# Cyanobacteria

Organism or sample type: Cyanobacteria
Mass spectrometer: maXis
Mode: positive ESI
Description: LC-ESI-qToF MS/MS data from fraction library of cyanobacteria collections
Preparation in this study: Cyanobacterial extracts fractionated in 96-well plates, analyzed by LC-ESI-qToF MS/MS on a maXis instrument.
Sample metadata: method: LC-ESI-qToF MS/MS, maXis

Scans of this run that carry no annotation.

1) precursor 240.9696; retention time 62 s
- +++ [over 50%]: 162.973
- ++ [10 to 50%]: 180.985,199.997
- + [up to 10%]: 107.049,116.972,163.978,165.985,198.937,199.000,229.013

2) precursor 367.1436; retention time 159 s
- +++ [over 50%]: 133.084,158.973,229.037,231.068,231.940,262.138,289.033,289.158,308.008,364.197

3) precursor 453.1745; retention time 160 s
- +++ [over 50%]: 349.181
- ++ [10 to 50%]: 146.994,147.042,249.119,290.079,305.159,327.201,328.203,374.361,451.221

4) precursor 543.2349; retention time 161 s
- +++ [over 50%]: 393.208,437.240,541.269
- ++ [10 to 50%]: 327.126,443.485,498.488,499.234,507.502,519.494,522.348

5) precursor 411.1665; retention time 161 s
- +++ [over 50%]: 305.159
- ++ [10 to 50%]: 217.084,220.056,261.129,275.080,306.158,321.186,379.170,392.223,397.163

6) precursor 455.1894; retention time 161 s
- +++ [over 50%]: 349.183,453.210
- ++ [10 to 50%]: 174.096,305.158,320.823,350.183,360.058,402.970,417.071,423.195

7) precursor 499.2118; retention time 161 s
- +++ [over 50%]: 393.209,394.212
- ++ [10 to 50%]: 159.080,197.100,241.102,349.187,422.073,453.202,467.223,497.232

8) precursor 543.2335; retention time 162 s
- +++ [over 50%]: 393.210,437.237,498.493,541.258
- ++ [10 to 50%]: 170.118,398.457,438.238,498.576,502.980,529.206

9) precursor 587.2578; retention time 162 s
- +++ [over 50%]: 575.990,585.294
- ++ [10 to 50%]: 100.048,368.104,481.263,505.232,545.483,547.656,576.502,585.206

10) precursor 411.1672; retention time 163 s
- +++ [over 50%]: 305.158
- ++ [10 to 50%]: 133.087,261.129,306.160,380.182,409.186
- + [up to 10%]: 172.015,290.069,379.175,409.069

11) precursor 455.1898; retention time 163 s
- +++ [over 50%]: 349.183
- ++ [10 to 50%]: 305.160,350.189,423.203
- + [up to 10%]: 146.044,239.150,266.070,277.101,302.899,309.148

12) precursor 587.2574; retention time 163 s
- +++ [over 50%]: 481.261,585.292
- ++ [10 to 50%]: 247.184,268.100,277.091,396.056,412.924,482.274,575.489,584.335
